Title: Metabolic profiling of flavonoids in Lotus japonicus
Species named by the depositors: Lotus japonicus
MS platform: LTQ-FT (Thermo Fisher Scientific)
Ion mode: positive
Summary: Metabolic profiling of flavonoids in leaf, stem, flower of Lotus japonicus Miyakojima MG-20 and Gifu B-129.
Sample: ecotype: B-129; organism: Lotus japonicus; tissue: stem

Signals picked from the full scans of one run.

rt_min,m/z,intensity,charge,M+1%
43.06,378.0301,1.9e4,-,-
43.06,1107.5576,1.8e4,1,70
43.06,510.2550,1.5e4,-,-
43.10,989.3282,3.8e4,1,51
43.10,304.6409,2.2e4,-,-
43.10,377.0417,2.2e4,-,-
43.10,688.2435,1.5e4,-,-
43.10,405.2099,1.5e4,-,-
43.10,483.6736,1.4e4,2,59
43.10,1119.6835,1.1e4,-,-
43.10,821.9085,1.1e4,-,-
43.10,1101.7615,3.7e3,-,-
43.17,665.2827,2.4e4,1,47
43.17,967.3132,2.3e4,1,46
43.17,433.1133,1.3e4,-,-
43.17,818.9159,9.2e3,-,-
43.17,1047.3494,8.9e3,-,-
43.29,477.1031,3.8e4,-,-
43.29,203.0951,7.6e3,-,-
43.36,981.5039,2.5e4,-,-
43.36,376.0322,2.1e4,-,-
43.36,1175.5158,1.8e4,-,-
43.36,551.3436,1.2e4,-,-
43.36,562.3599,8.6e3,-,-
43.40,615.3898,3.8e4,-,-
43.40,633.4002,3.1e4,-,-
43.40,1123.6075,2.7e4,-,-
43.40,753.4791,2.6e4,1,56
43.40,457.3680,2.3e4,-,-
43.40,797.4694,2.1e4,-,-
43.40,1113.5042,1.9e4,1,59
43.40,562.8359,1.7e4,-,-
43.40,480.3845,1.6e4,-,-
43.40,1073.5533,1.5e4,-,-
43.40,586.2743,1.2e4,-,-
43.40,480.2619,1.1e4,-,-
43.40,503.1521,1.0e4,-,-
43.40,367.5703,6.5e3,-,-
43.40,367.5645,5.6e3,-,-
43.44,472.7533,3.3e4,2,59
43.44,959.4915,3.2e4,1,44
43.44,941.5114,2.7e4,1,62
43.44,597.3793,2.5e4,-,-
43.44,661.1772,2.0e4,-,-
43.44,472.7473,1.9e4,-,-
43.44,348.5995,1.7e4,-,-
43.44,272.8910,1.7e4,-,-
43.44,1077.5479,1.4e4,-,-
43.44,556.7739,1.2e4,-,-
43.44,272.8882,1.2e4,-,-
43.44,273.1444,1.1e4,-,-
43.44,273.1400,1.0e4,-,-
43.44,218.3115,6.1e3,-,-
43.48,1305.4722,3.6e4,1,78
43.48,363.8529,3.6e4,3,61
43.48,357.1130,3.1e4,2,48
43.48,364.1870,2.2e4,-,-
43.48,813.4412,1.8e4,1,37
43.48,1110.5369,1.7e4,2,195
43.48,357.1098,1.5e4,-,-
43.48,272.8933,1.3e4,-,-
43.48,273.1417,1.1e4,-,-
43.48,479.7548,1.0e4,-,-
43.48,783.4336,9.7e3,-,-
43.48,556.7799,8.7e3,-,-
43.48,280.9220,8.7e3,-,-
43.48,1123.5189,7.2e3,1,80
43.48,1104.5442,6.9e3,-,-
43.52,379.0387,3.0e4,-,-
43.52,521.1659,2.5e4,-,-
43.52,913.3542,2.1e4,2,64
43.52,304.6418,1.9e4,-,-
43.52,697.1813,1.7e4,-,-
43.52,1159.5160,1.5e4,-,-
43.52,503.1547,1.4e4,-,-
43.52,1356.6993,1.2e4,-,-
43.52,359.5914,1.1e4,-,-
43.52,480.2637,9.9e3,-,-
43.52,552.3546,8.9e3,-,-
43.52,1123.5536,7.7e3,-,-
43.52,556.7660,6.3e3,-,-
43.56,459.2226,3.1e4,-,-
43.56,550.8417,1.8e4,-,-
43.56,224.1857,1.3e4,-,-
43.56,563.3450,1.1e4,-,-
43.56,309.9981,9.6e3,-,-
43.56,559.8642,9.6e3,-,-
43.56,609.2581,8.9e3,-,-
43.56,1123.7970,7.9e3,-,-
43.56,203.0938,5.6e3,-,-
43.60,1159.0127,2.3e4,-,-
43.60,585.7727,1.9e4,-,-
43.60,1119.5571,9.1e3,-,-
43.60,367.2299,8.1e3,-,-
43.65,487.2152,3.1e4,-,-
43.65,447.2229,1.8e4,-,-
43.65,498.2914,1.6e4,-,-
43.65,787.3374,9.7e3,-,-
43.65,1125.6113,7.7e3,-,-
43.69,482.2598,3.4e4,-,-
